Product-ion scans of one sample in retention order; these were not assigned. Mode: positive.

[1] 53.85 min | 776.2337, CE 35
(281.161,0.64)  (282.263,0.24)  (371.070,0.23)  (429.071,0.32)  (430.081,0.26)  (502.776,0.34)  (504.000,0.44)  (740.692,0.26)  (741.563,0.63)  (760.170,1.00)

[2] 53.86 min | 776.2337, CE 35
(281.146,0.64)  (283.200,0.52)  (372.792,0.58)  (429.886,0.39)  (431.143,0.44)  (504.061,0.56)  (504.835,0.72)  (742.650,1.00)  (760.632,0.40)  (761.592,0.56)

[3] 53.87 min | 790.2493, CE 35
(267.031,0.21)  (281.131,1.00)  (325.062,0.14)  (341.149,0.29)  (355.088,0.36)  (370.822,0.50)  (428.952,0.51)  (444.965,0.40)  (502.944,0.45)  (740.463,0.17)

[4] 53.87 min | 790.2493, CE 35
(281.109,1.00)  (282.178,0.40)  (341.189,0.38)  (355.072,0.33)  (370.909,0.48)  (371.797,0.29)  (428.972,0.36)  (430.098,0.32)  (502.875,0.34)  (503.995,0.43)

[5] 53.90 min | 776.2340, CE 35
(281.157,0.78)  (341.085,0.22)  (355.102,0.33)  (371.026,0.46)  (429.053,0.61)  (444.863,0.39)  (502.844,1.00)  (518.788,0.23)  (740.615,0.60)  (758.445,0.42)

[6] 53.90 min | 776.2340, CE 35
(281.136,0.91)  (282.101,0.73)  (355.180,0.53)  (356.053,0.45)  (429.038,0.48)  (503.038,0.96)  (504.022,0.75)  (741.138,0.62)  (741.840,0.66)  (760.411,1.00)

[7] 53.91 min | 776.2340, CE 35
(281.081,1.00)  (282.042,0.44)  (283.088,0.57)  (355.222,0.46)  (430.236,0.40)  (431.058,0.52)  (446.953,0.41)  (502.835,0.43)  (742.162,0.73)  (761.289,0.60)

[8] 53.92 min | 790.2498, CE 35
(267.126,0.16)  (281.156,1.00)  (325.088,0.17)  (341.144,0.34)  (355.108,0.41)  (371.053,0.50)  (429.058,0.44)  (444.948,0.39)  (502.953,0.41)  (740.062,0.12)

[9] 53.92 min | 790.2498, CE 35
(281.142,1.00)  (282.154,0.55)  (340.973,0.42)  (355.026,0.48)  (370.969,0.53)  (428.994,0.42)  (429.956,0.55)  (445.953,0.48)  (502.841,0.46)  (503.927,0.71)

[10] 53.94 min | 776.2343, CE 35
(281.099,0.79)  (341.134,0.23)  (355.149,0.28)  (370.965,0.45)  (429.082,0.55)  (444.903,0.39)  (502.837,1.00)  (518.837,0.21)  (740.449,0.71)  (758.327,0.29)

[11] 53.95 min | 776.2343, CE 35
(281.132,0.62)  (282.145,0.25)  (341.186,0.17)  (429.097,0.24)  (446.059,0.18)  (502.921,0.34)  (503.967,0.36)  (522.285,0.23)  (741.330,0.70)  (760.441,1.00)

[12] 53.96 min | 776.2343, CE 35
(281.058,0.32)  (282.044,0.33)  (355.136,0.43)  (371.033,0.33)  (429.043,0.43)  (429.939,0.34)  (444.856,0.37)  (504.927,0.85)  (742.545,1.00)  (761.492,0.59)

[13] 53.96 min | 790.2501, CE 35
(265.217,0.15)  (266.992,0.22)  (281.111,1.00)  (341.069,0.35)  (355.034,0.40)  (371.002,0.43)  (429.003,0.53)  (444.973,0.42)  (503.066,0.49)  (518.726,0.15)

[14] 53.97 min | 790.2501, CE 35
(281.056,1.00)  (282.205,0.58)  (341.058,0.41)  (355.073,0.30)  (370.872,0.51)  (372.024,0.43)  (428.999,0.39)  (430.078,0.50)  (502.833,0.40)  (503.832,0.52)

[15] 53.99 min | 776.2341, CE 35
(267.024,0.25)  (281.079,0.93)  (355.138,0.35)  (370.914,0.53)  (428.912,0.66)  (444.913,0.49)  (502.932,1.00)  (518.945,0.27)  (740.559,0.80)  (758.477,0.31)

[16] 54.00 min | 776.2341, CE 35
(281.171,0.36)  (341.204,0.22)  (370.955,0.26)  (372.160,0.20)  (428.969,0.21)  (503.553,0.20)  (740.761,0.22)  (741.363,0.69)  (759.729,0.21)  (760.511,1.00)

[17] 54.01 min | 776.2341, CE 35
(266.998,0.22)  (281.118,0.58)  (282.151,0.25)  (283.211,0.20)  (341.213,0.22)  (373.059,0.31)  (428.909,0.40)  (447.005,0.36)  (504.925,0.66)  (742.347,1.00)

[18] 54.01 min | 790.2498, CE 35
(265.100,0.12)  (267.097,0.19)  (281.045,1.00)  (296.929,0.11)  (341.092,0.34)  (355.101,0.29)  (370.824,0.54)  (428.981,0.39)  (444.996,0.32)  (502.985,0.36)

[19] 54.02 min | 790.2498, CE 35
(281.069,1.00)  (282.001,0.56)  (341.077,0.32)  (355.092,0.32)  (370.948,0.50)  (372.015,0.29)  (429.023,0.43)  (445.927,0.30)  (502.774,0.45)  (503.909,0.44)

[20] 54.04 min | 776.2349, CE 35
(281.049,0.94)  (341.057,0.22)  (355.176,0.32)  (370.989,0.57)  (428.982,0.67)  (444.926,0.43)  (502.879,1.00)  (518.783,0.25)  (740.458,0.88)  (758.372,0.30)

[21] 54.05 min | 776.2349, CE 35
(281.188,0.34)  (282.262,0.20)  (341.127,0.21)  (429.059,0.25)  (430.000,0.19)  (503.816,0.39)  (740.595,0.17)  (741.578,0.55)  (759.725,0.16)  (760.502,1.00)

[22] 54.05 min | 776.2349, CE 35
(281.103,0.58)  (282.049,0.26)  (428.917,0.27)  (431.007,0.35)  (446.918,0.25)  (504.045,0.52)  (504.922,0.56)  (741.617,0.28)  (742.510,1.00)  (761.327,0.43)

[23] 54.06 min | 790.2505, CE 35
(249.184,0.13)  (267.010,0.32)  (281.127,1.00)  (325.086,0.13)  (341.118,0.32)  (355.161,0.42)  (370.962,0.64)  (429.041,0.56)  (444.962,0.40)  (503.012,0.41)

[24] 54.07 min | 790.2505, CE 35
(281.116,1.00)  (282.202,0.38)  (341.207,0.28)  (355.033,0.30)  (370.867,0.50)  (428.998,0.34)  (430.068,0.29)  (444.911,0.36)  (502.908,0.49)  (503.987,0.34)

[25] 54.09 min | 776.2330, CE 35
(281.087,0.91)  (341.056,0.26)  (355.046,0.31)  (370.935,0.52)  (428.933,0.64)  (444.828,0.45)  (502.869,1.00)  (518.823,0.29)  (740.479,0.83)  (758.412,0.63)

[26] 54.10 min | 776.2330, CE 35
(281.154,0.33)  (282.036,0.39)  (370.861,0.41)  (371.879,0.32)  (430.076,0.41)  (502.870,0.46)  (503.868,0.66)  (522.395,0.29)  (741.097,0.68)  (760.507,1.00)

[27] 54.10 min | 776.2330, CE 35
(281.119,0.76)  (283.162,0.30)  (431.105,0.29)  (445.154,0.22)  (502.882,0.31)  (504.301,0.33)  (505.016,0.54)  (741.681,0.47)  (742.605,1.00)  (761.100,0.51)

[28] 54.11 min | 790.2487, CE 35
(267.035,0.26)  (281.166,1.00)  (341.120,0.39)  (355.053,0.47)  (370.908,0.50)  (429.024,0.52)  (445.057,0.29)  (502.761,0.50)  (518.796,0.12)  (740.176,0.19)

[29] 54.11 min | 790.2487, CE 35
(281.109,1.00)  (282.162,0.28)  (341.076,0.26)  (355.065,0.31)  (370.886,0.45)  (428.924,0.31)  (430.093,0.32)  (444.850,0.26)  (502.874,0.35)  (503.878,0.33)

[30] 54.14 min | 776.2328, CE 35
(267.019,0.22)  (281.187,0.89)  (341.072,0.22)  (355.082,0.35)  (370.909,0.47)  (428.964,0.66)  (445.031,0.35)  (502.953,1.00)  (740.486,0.82)  (758.464,0.40)

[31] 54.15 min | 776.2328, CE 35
(281.143,0.71)  (282.177,0.39)  (428.908,0.42)  (430.095,0.50)  (445.955,0.51)  (503.300,0.69)  (504.202,0.53)  (740.903,0.48)  (741.701,1.00)  (760.452,0.87)

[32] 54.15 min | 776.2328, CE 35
(281.142,0.81)  (370.882,0.34)  (372.692,0.33)  (430.199,0.27)  (431.125,0.40)  (446.938,0.39)  (505.071,0.63)  (521.554,0.29)  (741.942,1.00)  (742.881,0.38)

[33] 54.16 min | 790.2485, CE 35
(267.067,0.30)  (281.095,1.00)  (325.135,0.15)  (341.151,0.39)  (355.043,0.45)  (370.999,0.63)  (428.952,0.56)  (444.869,0.37)  (502.961,0.52)  (740.332,0.14)

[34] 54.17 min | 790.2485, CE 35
(267.111,0.26)  (281.052,1.00)  (282.171,0.35)  (340.996,0.27)  (354.997,0.31)  (370.903,0.45)  (429.036,0.30)  (430.027,0.31)  (502.834,0.43)  (503.985,0.34)

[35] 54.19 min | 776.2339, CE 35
(281.188,0.81)  (341.098,0.25)  (355.038,0.30)  (370.954,0.50)  (428.986,0.64)  (444.936,0.37)  (502.806,1.00)  (518.803,0.23)  (740.482,0.71)  (758.423,0.25)

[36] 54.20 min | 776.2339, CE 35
(281.091,0.90)  (282.112,0.38)  (297.008,0.38)  (355.259,0.34)  (429.082,0.40)  (502.739,0.73)  (503.971,0.89)  (740.516,0.45)  (741.505,0.95)  (760.140,1.00)

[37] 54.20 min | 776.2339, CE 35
(281.185,0.57)  (283.054,0.42)  (431.110,0.35)  (444.928,0.28)  (446.851,0.35)  (504.044,0.41)  (504.878,0.43)  (742.181,1.00)  (742.866,0.66)  (761.520,0.55)

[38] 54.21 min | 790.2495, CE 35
(267.010,0.16)  (281.043,1.00)  (325.149,0.17)  (341.025,0.31)  (355.022,0.36)  (370.962,0.49)  (428.899,0.44)  (444.923,0.35)  (503.041,0.42)  (518.809,0.13)

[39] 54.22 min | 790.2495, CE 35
(281.055,1.00)  (282.166,0.54)  (341.055,0.36)  (355.024,0.31)  (370.827,0.39)  (371.963,0.42)  (428.934,0.41)  (445.939,0.32)  (502.875,0.36)  (503.924,0.41)

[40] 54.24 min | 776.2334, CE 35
(281.173,0.85)  (341.070,0.22)  (355.098,0.32)  (370.932,0.50)  (428.994,0.66)  (444.918,0.42)  (502.861,1.00)  (518.767,0.25)  (740.560,0.65)  (758.583,0.27)

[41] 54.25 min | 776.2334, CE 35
(281.073,1.00)  (282.089,0.36)  (372.004,0.28)  (429.165,0.56)  (430.092,0.32)  (445.936,0.23)  (502.932,0.54)  (503.917,0.60)  (741.336,0.93)  (760.362,0.63)

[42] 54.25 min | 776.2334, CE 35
(281.130,1.00)  (283.109,0.45)  (356.962,0.30)  (371.198,0.43)  (373.030,0.31)  (502.748,0.32)  (505.051,0.44)  (741.677,0.30)  (742.460,0.82)  (761.571,0.57)

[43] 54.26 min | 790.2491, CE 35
(266.983,0.30)  (281.151,1.00)  (325.131,0.16)  (341.011,0.46)  (355.054,0.36)  (370.943,0.46)  (429.040,0.48)  (444.862,0.39)  (503.008,0.49)  (740.053,0.16)

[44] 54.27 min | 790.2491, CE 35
(266.973,0.36)  (281.129,1.00)  (282.080,0.39)  (370.880,0.47)  (372.040,0.44)  (429.120,0.41)  (444.878,0.37)  (445.899,0.38)  (502.738,0.38)  (503.754,0.41)

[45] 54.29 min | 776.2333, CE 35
(281.088,0.84)  (341.112,0.24)  (355.133,0.32)  (370.857,0.50)  (428.958,0.57)  (445.024,0.39)  (502.832,1.00)  (518.870,0.23)  (740.503,0.69)  (758.367,0.38)

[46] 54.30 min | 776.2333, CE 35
(281.038,0.67)  (282.188,0.51)  (340.999,0.27)  (371.197,0.28)  (429.058,0.28)  (429.951,0.46)  (503.051,0.35)  (503.844,0.59)  (741.465,1.00)  (760.446,0.92)

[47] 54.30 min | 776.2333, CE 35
(281.138,1.00)  (282.173,0.44)  (283.069,0.66)  (356.119,0.33)  (431.070,0.48)  (446.734,0.48)  (503.998,0.55)  (504.863,0.78)  (742.349,1.00)  (761.297,0.31)

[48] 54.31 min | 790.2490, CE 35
(265.112,0.13)  (267.066,0.22)  (281.105,1.00)  (325.169,0.15)  (341.147,0.31)  (355.125,0.38)  (370.877,0.40)  (428.896,0.46)  (444.885,0.47)  (503.089,0.45)

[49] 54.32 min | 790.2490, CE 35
(266.961,0.26)  (281.078,1.00)  (282.199,0.42)  (355.052,0.31)  (371.165,0.27)  (428.883,0.50)  (429.961,0.33)  (444.924,0.25)  (502.883,0.32)  (503.787,0.33)

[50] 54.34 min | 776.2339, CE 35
(281.078,1.00)  (341.142,0.23)  (355.108,0.39)  (370.984,0.58)  (428.995,0.70)  (444.998,0.51)  (502.935,1.00)  (518.841,0.26)  (740.438,0.91)  (758.416,0.44)

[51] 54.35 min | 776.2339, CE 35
(281.146,0.64)  (282.082,0.25)  (355.121,0.25)  (370.720,0.24)  (429.051,0.25)  (429.986,0.28)  (503.878,0.62)  (740.965,0.42)  (741.805,0.50)  (760.239,1.00)

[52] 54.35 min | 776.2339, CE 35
(281.166,0.42)  (283.119,0.22)  (327.027,0.20)  (371.855,0.21)  (429.155,0.25)  (430.110,0.31)  (431.224,0.26)  (505.016,0.24)  (742.565,1.00)  (759.551,0.27)

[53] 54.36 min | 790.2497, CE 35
(267.044,0.31)  (281.112,1.00)  (341.198,0.38)  (355.114,0.50)  (370.959,0.62)  (429.057,0.56)  (444.898,0.43)  (502.876,0.64)  (518.753,0.15)  (740.401,0.23)

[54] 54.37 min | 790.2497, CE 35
(281.100,1.00)  (282.031,0.42)  (341.003,0.39)  (370.860,0.45)  (371.915,0.47)  (429.002,0.51)  (430.043,0.48)  (445.013,0.33)  (502.911,0.36)  (503.928,0.41)

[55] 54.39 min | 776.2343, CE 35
(281.085,0.81)  (341.117,0.22)  (355.124,0.30)  (370.883,0.45)  (429.032,0.61)  (444.899,0.45)  (502.803,1.00)  (739.993,0.30)  (740.648,0.46)  (758.482,0.32)

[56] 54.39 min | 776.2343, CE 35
(281.194,0.65)  (282.195,0.38)  (355.145,0.23)  (356.216,0.22)  (502.910,0.29)  (503.816,0.43)  (740.772,0.23)  (741.604,1.00)  (759.348,0.24)  (760.355,0.53)

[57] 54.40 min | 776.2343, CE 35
(281.105,1.00)  (283.105,0.36)  (429.143,0.38)  (430.951,0.85)  (446.806,0.39)  (502.907,0.51)  (503.978,0.79)  (505.023,0.75)  (742.655,0.95)  (761.065,0.77)

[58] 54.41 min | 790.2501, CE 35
(267.070,0.19)  (281.171,1.00)  (325.136,0.13)  (341.092,0.34)  (355.134,0.28)  (371.038,0.52)  (429.012,0.43)  (444.968,0.35)  (502.845,0.36)  (740.295,0.13)

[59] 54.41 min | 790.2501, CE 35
(281.116,1.00)  (282.033,0.49)  (341.070,0.31)  (355.063,0.37)  (370.878,0.53)  (428.986,0.45)  (430.115,0.34)  (444.868,0.39)  (502.832,0.52)  (503.956,0.41)

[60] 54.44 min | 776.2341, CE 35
(281.184,0.92)  (355.140,0.33)  (370.868,0.57)  (428.996,0.64)  (444.902,0.47)  (502.918,1.00)  (518.863,0.26)  (740.428,0.90)  (758.481,0.42)  (759.430,0.25)

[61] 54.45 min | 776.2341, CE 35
(281.035,0.71)  (282.207,0.32)  (342.193,0.25)  (355.173,0.26)  (356.003,0.26)  (502.891,0.22)  (503.881,0.43)  (740.631,0.35)  (741.559,0.71)  (760.268,1.00)

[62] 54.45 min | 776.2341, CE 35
(281.091,0.56)  (282.181,0.47)  (370.979,0.37)  (430.087,0.48)  (431.089,0.51)  (504.165,0.39)  (504.958,0.72)  (741.994,0.53)  (742.638,1.00)  (761.250,0.56)

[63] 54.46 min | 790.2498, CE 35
(267.118,0.17)  (281.140,1.00)  (296.971,0.15)  (324.996,0.16)  (340.997,0.32)  (355.040,0.40)  (370.922,0.57)  (429.040,0.52)  (444.863,0.36)  (502.993,0.44)

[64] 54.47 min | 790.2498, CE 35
(281.054,1.00)  (282.148,0.40)  (341.001,0.41)  (355.044,0.38)  (371.106,0.34)  (429.053,0.34)  (430.048,0.35)  (445.940,0.31)  (503.019,0.31)  (503.904,0.36)

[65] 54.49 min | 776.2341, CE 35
(281.139,0.90)  (341.172,0.23)  (355.049,0.30)  (370.898,0.55)  (428.963,0.63)  (444.904,0.46)  (502.857,1.00)  (519.019,0.23)  (740.492,0.85)  (758.387,0.47)

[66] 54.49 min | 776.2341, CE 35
(281.098,0.74)  (282.130,0.40)  (429.204,0.36)  (444.971,0.39)  (502.922,0.37)  (503.935,0.63)  (521.834,0.26)  (741.060,0.60)  (741.851,0.28)  (760.386,1.00)

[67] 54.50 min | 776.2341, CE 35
(281.096,0.63)  (282.949,0.29)  (370.853,0.31)  (429.068,0.31)  (430.754,0.39)  (502.941,0.35)  (504.911,0.34)  (741.577,0.34)  (742.572,1.00)  (760.979,0.27)

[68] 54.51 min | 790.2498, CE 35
(267.084,0.25)  (281.154,1.00)  (325.019,0.22)  (341.100,0.31)  (355.137,0.47)  (370.930,0.60)  (428.991,0.66)  (445.024,0.32)  (502.811,0.51)  (740.426,0.19)

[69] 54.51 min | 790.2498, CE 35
(281.141,1.00)  (282.203,0.49)  (355.046,0.33)  (370.856,0.41)  (372.032,0.31)  (428.878,0.38)  (430.082,0.34)  (502.830,0.53)  (503.935,0.50)  (741.658,0.30)

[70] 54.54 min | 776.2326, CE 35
(281.093,0.85)  (341.071,0.22)  (355.204,0.31)  (370.937,0.51)  (428.988,0.58)  (445.021,0.35)  (502.839,1.00)  (518.865,0.19)  (740.462,0.74)  (758.510,0.27)

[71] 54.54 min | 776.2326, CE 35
(281.136,0.78)  (281.960,0.45)  (370.941,0.27)  (430.128,0.48)  (502.886,0.47)  (503.893,0.54)  (519.790,0.23)  (741.602,0.75)  (758.915,0.32)  (760.448,1.00)

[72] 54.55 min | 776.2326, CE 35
(281.165,0.36)  (343.196,0.21)  (428.921,0.31)  (431.022,0.30)  (502.924,0.37)  (503.894,0.49)  (504.886,0.70)  (741.743,0.28)  (742.527,1.00)  (761.353,0.24)

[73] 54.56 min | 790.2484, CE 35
(267.129,0.24)  (281.066,1.00)  (325.151,0.14)  (341.031,0.30)  (355.141,0.38)  (371.008,0.38)  (429.028,0.40)  (444.872,0.38)  (502.806,0.56)  (740.477,0.16)

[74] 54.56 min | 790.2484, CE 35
(281.104,1.00)  (282.152,0.54)  (340.964,0.36)  (355.062,0.41)  (356.035,0.31)  (371.090,0.38)  (428.912,0.31)  (430.037,0.33)  (445.055,0.34)  (504.002,0.44)

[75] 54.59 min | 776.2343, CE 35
(281.156,0.73)  (341.177,0.21)  (355.067,0.33)  (370.891,0.45)  (428.969,0.57)  (444.942,0.34)  (502.836,1.00)  (518.871,0.26)  (740.549,0.67)  (758.374,0.42)

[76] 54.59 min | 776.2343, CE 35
(266.956,0.46)  (281.007,1.00)  (282.209,0.42)  (371.069,0.35)  (371.957,0.44)  (503.027,0.34)  (503.907,0.69)  (740.413,0.31)  (741.503,0.88)  (760.559,0.95)

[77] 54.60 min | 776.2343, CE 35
(281.166,0.99)  (282.158,0.65)  (283.005,0.45)  (370.932,0.44)  (428.798,0.43)  (431.055,0.51)  (505.029,0.53)  (741.726,0.43)  (742.534,0.92)  (761.449,1.00)

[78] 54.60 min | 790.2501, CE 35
(267.022,0.26)  (281.087,1.00)  (297.002,0.11)  (341.107,0.41)  (355.034,0.42)  (371.066,0.47)  (428.961,0.49)  (444.891,0.40)  (502.893,0.56)  (740.565,0.15)

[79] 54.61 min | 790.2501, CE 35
(281.026,1.00)  (282.219,0.50)  (355.162,0.37)  (370.977,0.39)  (428.863,0.37)  (430.059,0.33)  (444.871,0.33)  (445.918,0.29)  (502.987,0.58)  (503.863,0.35)

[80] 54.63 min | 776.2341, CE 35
(281.061,0.89)  (341.014,0.25)  (355.120,0.31)  (370.939,0.49)  (429.038,0.55)  (444.882,0.39)  (502.893,1.00)  (518.795,0.24)  (740.419,0.73)  (758.387,0.25)

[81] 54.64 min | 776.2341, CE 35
(281.139,0.84)  (282.193,0.46)  (341.087,0.23)  (371.963,0.22)  (429.965,0.28)  (503.723,0.62)  (521.845,0.28)  (740.914,0.46)  (741.600,0.62)  (760.327,1.00)

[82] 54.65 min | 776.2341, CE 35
(281.036,0.66)  (282.337,0.47)  (283.189,0.48)  (371.084,0.47)  (372.723,0.60)  (431.114,0.53)  (502.710,0.49)  (504.989,1.00)  (742.034,0.79)  (742.740,0.75)

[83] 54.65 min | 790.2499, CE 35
(249.110,0.14)  (267.132,0.23)  (281.156,1.00)  (296.982,0.15)  (341.145,0.31)  (355.088,0.45)  (370.988,0.62)  (429.004,0.51)  (444.763,0.56)  (502.845,0.65)

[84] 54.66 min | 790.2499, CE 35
(281.033,1.00)  (282.127,0.42)  (341.071,0.40)  (355.004,0.39)  (370.865,0.50)  (372.006,0.38)  (428.996,0.34)  (430.124,0.34)  (444.893,0.41)  (504.027,0.28)

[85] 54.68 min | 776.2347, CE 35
(281.124,0.98)  (341.025,0.26)  (355.059,0.42)  (371.084,0.47)  (428.977,0.69)  (444.902,0.52)  (502.917,1.00)  (518.905,0.32)  (740.657,0.70)  (758.530,0.39)

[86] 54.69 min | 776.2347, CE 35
(281.199,0.98)  (355.965,0.27)  (370.859,0.26)  (372.015,0.35)  (429.052,0.25)  (502.948,0.46)  (503.868,0.88)  (519.560,0.43)  (741.594,1.00)  (760.448,0.97)

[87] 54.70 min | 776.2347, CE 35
(281.112,0.55)  (282.153,0.21)  (283.148,0.31)  (373.169,0.22)  (431.269,0.21)  (446.967,0.21)  (504.494,0.34)  (741.321,0.35)  (742.535,1.00)  (761.429,0.59)

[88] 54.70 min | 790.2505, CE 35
(267.091,0.31)  (281.121,1.00)  (341.029,0.37)  (355.028,0.42)  (370.919,0.54)  (428.974,0.58)  (445.004,0.38)  (502.827,0.45)  (518.768,0.13)  (740.511,0.17)

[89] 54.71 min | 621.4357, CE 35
(295.233,0.10)  (327.232,0.06)  (349.235,0.16)  (350.248,0.01)  (369.169,0.02)  (495.338,1.00)  (496.466,0.06)  (585.534,0.01)  (603.355,0.02)

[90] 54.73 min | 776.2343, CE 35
(281.066,0.86)  (341.081,0.24)  (355.082,0.32)  (370.974,0.49)  (429.104,0.62)  (444.868,0.47)  (502.999,1.00)  (518.886,0.23)  (740.598,0.68)  (758.415,0.37)

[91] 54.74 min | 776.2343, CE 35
(268.086,0.35)  (280.987,0.60)  (282.103,0.43)  (371.002,0.56)  (371.984,0.39)  (430.150,0.53)  (502.843,0.56)  (503.974,0.65)  (741.531,1.00)  (760.474,0.89)

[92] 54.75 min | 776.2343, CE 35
(281.054,1.00)  (282.204,0.44)  (283.124,0.53)  (357.131,0.34)  (430.966,0.35)  (502.970,0.59)  (504.891,0.78)  (741.664,0.52)  (742.523,0.73)  (761.500,0.67)

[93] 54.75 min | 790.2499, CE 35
(264.988,0.14)  (267.109,0.28)  (281.096,1.00)  (341.139,0.42)  (355.046,0.52)  (370.822,0.55)  (428.974,0.50)  (444.908,0.43)  (502.880,0.54)  (740.480,0.14)

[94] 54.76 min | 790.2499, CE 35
(281.081,1.00)  (282.068,0.50)  (355.085,0.35)  (370.961,0.38)  (371.976,0.30)  (428.941,0.33)  (430.073,0.35)  (444.934,0.26)  (502.892,0.30)  (503.869,0.40)

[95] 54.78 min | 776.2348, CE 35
(281.044,0.81)  (341.036,0.19)  (355.038,0.30)  (370.915,0.45)  (429.019,0.55)  (444.869,0.37)  (502.784,1.00)  (518.933,0.18)  (740.446,0.69)  (758.447,0.21)

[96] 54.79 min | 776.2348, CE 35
(281.015,0.63)  (282.162,0.25)  (341.146,0.29)  (429.260,0.26)  (430.101,0.30)  (502.968,0.66)  (504.000,0.47)  (741.286,0.56)  (741.925,0.28)  (760.579,1.00)

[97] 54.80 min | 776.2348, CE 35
(267.027,0.46)  (281.143,0.67)  (283.138,0.50)  (430.989,0.63)  (447.143,0.34)  (504.121,0.50)  (505.025,0.53)  (742.106,1.00)  (742.899,0.84)  (761.508,0.51)

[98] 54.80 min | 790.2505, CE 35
(251.073,0.13)  (267.099,0.28)  (281.035,1.00)  (325.009,0.12)  (341.159,0.32)  (355.016,0.36)  (371.028,0.53)  (429.020,0.49)  (444.945,0.38)  (502.853,0.53)

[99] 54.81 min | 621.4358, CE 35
(295.300,0.12)  (327.370,0.07)  (349.351,0.15)  (367.294,0.01)  (369.265,0.04)  (495.355,1.00)  (496.428,0.09)  (561.549,0.01)  (603.185,0.03)  (603.972,0.01)

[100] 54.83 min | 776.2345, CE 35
(281.185,0.97)  (341.132,0.25)  (355.082,0.39)  (371.040,0.49)  (428.992,0.68)  (444.826,0.44)  (502.979,1.00)  (518.898,0.27)  (740.410,0.83)  (758.473,0.46)

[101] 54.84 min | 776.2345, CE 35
(281.019,0.60)  (282.175,0.32)  (429.944,0.42)  (445.902,0.33)  (502.947,0.49)  (503.870,0.61)  (740.951,0.76)  (741.754,0.45)  (759.810,0.48)  (760.513,1.00)

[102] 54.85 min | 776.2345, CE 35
(281.113,0.67)  (282.222,0.40)  (431.072,0.45)  (444.974,0.23)  (446.898,0.28)  (502.973,0.26)  (503.979,0.22)  (504.904,0.51)  (741.817,0.48)  (742.654,1.00)

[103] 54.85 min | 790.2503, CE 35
(267.070,0.25)  (281.118,1.00)  (296.963,0.17)  (325.132,0.17)  (340.966,0.38)  (355.096,0.50)  (371.015,0.62)  (429.067,0.54)  (444.994,0.40)  (502.960,0.43)

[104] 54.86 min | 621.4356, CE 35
(295.298,0.10)  (327.305,0.06)  (349.378,0.15)  (369.211,0.02)  (495.338,1.00)  (496.322,0.11)  (561.408,0.02)  (602.197,0.01)  (603.093,0.02)  (603.876,0.01)

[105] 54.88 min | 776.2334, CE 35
(281.038,0.89)  (341.028,0.27)  (355.006,0.33)  (371.067,0.41)  (428.950,0.64)  (444.917,0.39)  (502.912,1.00)  (740.454,0.73)  (758.407,0.51)  (759.448,0.27)

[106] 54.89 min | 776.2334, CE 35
(281.138,0.63)  (282.134,0.34)  (340.989,0.35)  (371.046,0.41)  (429.934,0.39)  (446.067,0.24)  (502.978,0.36)  (503.978,0.53)  (741.253,0.64)  (760.311,1.00)

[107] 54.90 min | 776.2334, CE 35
(281.094,0.53)  (282.282,0.23)  (283.200,0.28)  (372.195,0.17)  (431.059,0.20)  (444.857,0.21)  (504.137,0.20)  (505.002,0.44)  (742.374,1.00)  (761.548,0.31)

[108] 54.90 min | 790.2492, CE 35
(265.140,0.16)  (267.109,0.23)  (281.140,1.00)  (341.101,0.39)  (355.020,0.35)  (370.818,0.46)  (429.009,0.57)  (444.855,0.47)  (502.954,0.46)  (740.736,0.18)

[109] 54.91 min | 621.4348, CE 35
(295.228,0.09)  (327.265,0.06)  (349.229,0.12)  (369.143,0.03)  (495.301,1.00)  (496.312,0.09)  (603.123,0.03)

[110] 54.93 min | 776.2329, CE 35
(281.072,0.87)  (341.039,0.25)  (355.065,0.32)  (371.100,0.50)  (428.958,0.64)  (444.907,0.48)  (502.846,1.00)  (740.432,0.84)  (758.383,0.50)  (759.409,0.25)

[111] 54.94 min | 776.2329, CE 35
(281.130,0.55)  (282.143,0.67)  (428.913,0.62)  (430.031,0.35)  (446.002,0.35)  (502.463,0.33)  (504.058,0.55)  (741.487,1.00)  (760.141,0.94)  (760.880,0.48)

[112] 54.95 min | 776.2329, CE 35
(281.042,0.86)  (283.208,0.34)  (355.055,0.37)  (429.196,0.27)  (431.070,0.50)  (503.938,0.41)  (504.782,1.00)  (742.105,0.50)  (742.755,0.77)  (761.544,0.49)

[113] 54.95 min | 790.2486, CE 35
(249.127,0.16)  (267.050,0.23)  (281.072,1.00)  (341.185,0.33)  (355.057,0.45)  (371.020,0.54)  (429.040,0.40)  (444.831,0.43)  (502.903,0.60)  (740.195,0.16)

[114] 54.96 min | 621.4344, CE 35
(295.255,0.07)  (327.364,0.04)  (349.348,0.11)  (369.385,0.02)  (495.356,1.00)  (496.383,0.08)  (561.552,0.01)  (602.508,0.01)  (603.533,0.02)

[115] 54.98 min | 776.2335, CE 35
(281.081,0.82)  (341.071,0.20)  (355.152,0.30)  (370.911,0.47)  (428.996,0.52)  (444.928,0.41)  (502.929,1.00)  (518.819,0.25)  (740.507,0.66)  (758.473,0.41)

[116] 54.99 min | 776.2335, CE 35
(281.160,0.36)  (282.160,0.24)  (340.986,0.17)  (355.138,0.20)  (370.821,0.19)  (445.807,0.17)  (502.797,0.33)  (503.968,0.48)  (741.432,0.35)  (760.379,1.00)

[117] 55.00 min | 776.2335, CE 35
(281.154,0.78)  (282.121,0.34)  (283.239,0.33)  (341.080,0.27)  (357.243,0.28)  (371.990,0.36)  (503.212,0.40)  (505.013,0.77)  (742.316,1.00)  (742.956,0.40)

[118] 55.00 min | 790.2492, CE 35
(251.032,0.13)  (267.085,0.30)  (281.063,1.00)  (325.135,0.14)  (341.075,0.46)  (355.114,0.52)  (370.964,0.55)  (428.991,0.49)  (445.071,0.39)  (502.960,0.47)

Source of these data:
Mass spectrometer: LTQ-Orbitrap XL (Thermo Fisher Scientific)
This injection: blank or medium control
Study: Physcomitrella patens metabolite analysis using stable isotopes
